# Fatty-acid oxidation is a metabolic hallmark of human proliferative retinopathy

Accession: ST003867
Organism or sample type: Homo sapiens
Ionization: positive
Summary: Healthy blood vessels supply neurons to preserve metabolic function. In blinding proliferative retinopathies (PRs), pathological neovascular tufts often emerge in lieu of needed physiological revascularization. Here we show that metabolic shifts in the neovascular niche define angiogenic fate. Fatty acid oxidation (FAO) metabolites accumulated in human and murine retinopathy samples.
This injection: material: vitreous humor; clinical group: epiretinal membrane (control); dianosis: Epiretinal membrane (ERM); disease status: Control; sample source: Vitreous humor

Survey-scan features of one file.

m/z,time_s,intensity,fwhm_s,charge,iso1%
637.305,100,1.1e7,5,1,36
654.332,100,4.7e6,5,1,35
371.101,100,3.1e6,5,1,2
531.274,101,1.3e6,4,1,33
223.064,101,1.1e6,6,1,7
445.120,101,1.0e6,6,1,30
391.284,101,5.4e6,4,1,24
363.253,102,2.7e6,4,1,21
172.115,102,2.3e6,6,1,8
420.332,102,1.0e6,4,1,25
149.023,103,2.9e7,3,1,9
214.090,103,1.1e7,7,-,-
199.169,103,4.8e6,4,1,13
279.159,104,1.3e7,4,1,17
484.254,104,1.2e7,4,1,27
205.086,104,6.7e6,4,1,12
111.117,104,4.1e6,4,1,8
251.047,104,1.1e6,4,1,13
149.023,104,2.9e7,3,1,9
506.239,104,2.3e6,4,1,26
395.207,104,1.6e6,6,1,21
163.075,105,4.4e6,5,1,10
269.100,106,8.1e6,4,1,17
249.185,106,5.1e6,4,1,15
321.167,106,1.3e6,4,1,15
531.408,106,2.4e6,4,1,35
442.171,106,1.3e6,4,1,21
116.053,106,1.2e6,7,1,7
253.180,108,1.0e6,8,-,-
413.217,108,1.9e6,4,1,22
295.227,108,1.8e6,5,1,16
502.244,108,1.5e6,4,1,28
452.322,108,1.5e6,3,1,22
277.128,109,1.8e6,4,1,12
203.091,109,1.6e6,4,1,9
157.050,109,1.4e6,4,-,-
322.180,109,1.1e6,4,1,24
267.196,109,9.8e5,5,1,17
219.196,110,9.9e5,4,1,13
123.080,110,3.3e6,5,-,-
119.086,111,2.4e6,5,-,-
334.186,111,1.5e6,5,1,14
113.060,112,1.6e6,10,1,7
99.044,112,1.1e6,14,-,-
267.172,112,9.7e6,3,1,12
211.109,112,3.0e6,3,1,9
98.984,112,2.3e6,3,-,-
318.191,112,1.7e6,4,1,18
155.047,112,1.5e6,3,-,-
174.149,112,1.4e6,4,-,-
123.080,113,3.8e6,7,-,-
195.138,113,1.0e6,5,-,-
127.075,113,1.0e6,7,-,-
120.089,114,1.0e6,2,-,-
274.165,114,1.0e6,4,1,14
214.090,115,1.4e7,14,-,-
460.269,115,1.0e7,5,1,27
295.118,115,4.1e6,4,1,14
399.251,115,3.8e6,4,1,19
212.020,115,2.1e6,3,1,9
163.075,115,1.6e6,5,1,13
415.212,116,2.9e8,4,1,27
119.086,116,4.4e7,3,1,10
432.238,116,4.2e7,4,1,26
281.138,116,1.5e7,4,1,15
135.080,116,1.5e7,3,1,10
437.193,116,9.8e6,4,1,28
397.201,116,4.5e6,4,1,25
453.167,116,2.9e6,4,1,22
107.085,116,2.2e6,5,1,8
147.065,116,1.0e6,5,-,-
119.086,117,3.5e7,2,1,12
338.342,117,1.5e7,4,1,22
387.193,117,2.0e6,4,1,23
208.170,118,3.9e6,3,1,13
285.094,118,2.5e6,4,1,17
226.180,118,1.6e7,4,1,14
228.196,118,1.4e7,4,1,12
244.191,118,5.4e6,4,1,14
209.154,118,3.8e6,4,1,14
191.143,118,2.6e6,4,1,16
173.133,118,2.0e6,4,1,15
290.160,118,1.9e6,4,1,15
383.327,118,1.8e6,4,1,22
211.169,118,1.4e6,4,1,17
193.159,118,1.4e6,4,1,15
115.112,120,6.4e6,2,-,-
265.004,120,2.9e6,4,-,-
192.138,120,1.9e6,3,1,11
191.164,121,4.1e7,3,1,11
173.154,121,6.8e6,3,1,10
117.091,121,4.7e6,3,1,6
156.138,121,2.8e6,3,1,9
100.076,121,2.7e6,3,1,5
354.337,121,2.1e6,4,1,22
115.112,122,1.7e7,3,1,8
213.146,122,4.4e6,3,1,9
249.206,122,1.4e6,3,1,12
158.154,122,9.0e6,3,1,10
225.196,122,6.4e6,2,1,13
124.087,122,2.5e6,8,-,-
228.196,123,1.5e7,2,-,-
152.071,123,1.1e7,2,-,-
227.128,123,1.2e6,4,1,13
304.176,123,1.0e6,3,1,11
123.080,123,8.7e6,3,1,8
169.086,123,4.7e6,4,1,10
97.065,123,2.6e6,3,1,6
183.102,123,2.6e6,3,1,11
121.101,123,2.4e6,3,1,9
115.075,123,2.3e6,3,1,5
137.096,123,2.3e6,3,1,7
111.080,123,2.1e6,3,-,-
256.227,123,2.1e6,3,1,14
139.075,123,2.1e6,3,1,8
141.091,123,2.1e6,3,1,7
155.107,123,2.0e6,3,1,8
253.162,123,1.9e6,3,1,14
199.046,123,1.8e6,3,-,-
153.091,123,1.7e6,4,1,9
336.326,123,1.7e6,5,1,20
109.101,123,1.7e6,4,1,10
109.065,123,1.6e6,4,-,-
200.201,123,1.5e6,2,-,-
139.112,123,1.4e6,3,1,9
95.086,123,1.4e6,3,-,-
179.107,123,1.3e6,3,1,12
183.078,123,1.3e6,2,-,-
167.107,123,1.2e6,4,-,-
165.091,123,1.2e6,4,-,-
125.060,123,1.2e6,3,-,-
101.060,123,1.1e6,3,-,-
125.096,123,1.1e6,4,-,-
127.075,123,1.1e6,3,-,-
366.067,123,1.0e6,2,-,-
328.321,124,1.7e7,3,1,21
300.290,124,1.2e7,3,1,19
226.180,124,1.1e7,3,1,12
181.026,124,7.9e6,3,1,5
229.199,124,4.7e6,3,-,-
193.159,124,4.0e6,3,1,12
244.191,124,3.8e6,3,1,14
211.169,124,3.8e6,3,1,14
153.074,124,3.5e6,2,-,-
223.115,124,3.3e6,2,1,11
175.148,124,2.4e6,3,1,15
198.053,124,1.7e6,3,-,-
242.211,124,1.5e6,3,1,14
212.165,124,1.4e6,2,-,-
526.432,124,1.3e6,3,1,36
251.146,124,1.2e6,3,-,-
482.405,124,1.2e6,3,1,26
214.090,124,2.4e7,6,-,-
158.027,124,4.9e6,6,-,-
118.065,124,1.4e6,7,1,11
140.107,125,4.0e6,8,1,7
152.071,132,2.3e6,13,-,-
124.087,141,7.1e6,3,-,-
124.087,144,2.1e7,3,1,6
158.154,145,1.1e6,6,1,9
256.227,146,1.7e6,3,1,13
228.196,147,3.5e7,2,1,14
328.321,147,7.8e6,2,1,20
300.290,147,7.6e6,3,1,18
211.169,147,3.7e6,2,1,12
193.159,147,3.7e6,2,1,14
175.148,147,2.2e6,2,1,12
226.180,147,8.9e6,3,1,13
244.191,147,3.2e6,3,1,13
198.185,148,3.4e6,24,-,-
212.165,148,1.4e6,4,1,13
223.115,150,2.1e6,5,1,12
158.027,151,2.3e6,23,-,-
172.133,154,1.5e6,9,-,-
155.107,155,9.8e5,9,1,10
171.149,159,1.2e7,8,1,9
124.087,173,1.9e6,17,-,-
195.088,178,2.2e6,12,-,-
113.035,178,1.6e6,3,-,-
113.035,181,3.6e6,2,-,-
113.035,184,4.4e6,4,-,-
113.035,187,4.4e6,2,-,-
113.035,191,5.0e6,3,-,-
158.027,191,2.4e6,31,-,-
198.185,192,2.2e6,115,-,-
113.035,193,5.0e6,9,1,4
220.118,200,2.4e6,20,1,9
124.087,200,1.6e6,29,-,-
181.072,201,2.0e6,14,1,7
114.091,215,1.9e6,4,-,-
114.091,220,2.4e6,5,1,6
115.050,222,1.2e6,19,-,-
140.107,233,1.8e6,5,-,-
151.097,241,2.7e6,12,1,7
211.189,245,2.7e6,10,1,9
158.027,247,2.9e6,17,-,-
140.107,250,2.5e6,16,-,-
245.077,253,5.5e6,13,1,9
209.056,253,4.0e6,13,1,12
140.107,253,2.7e6,3,-,-
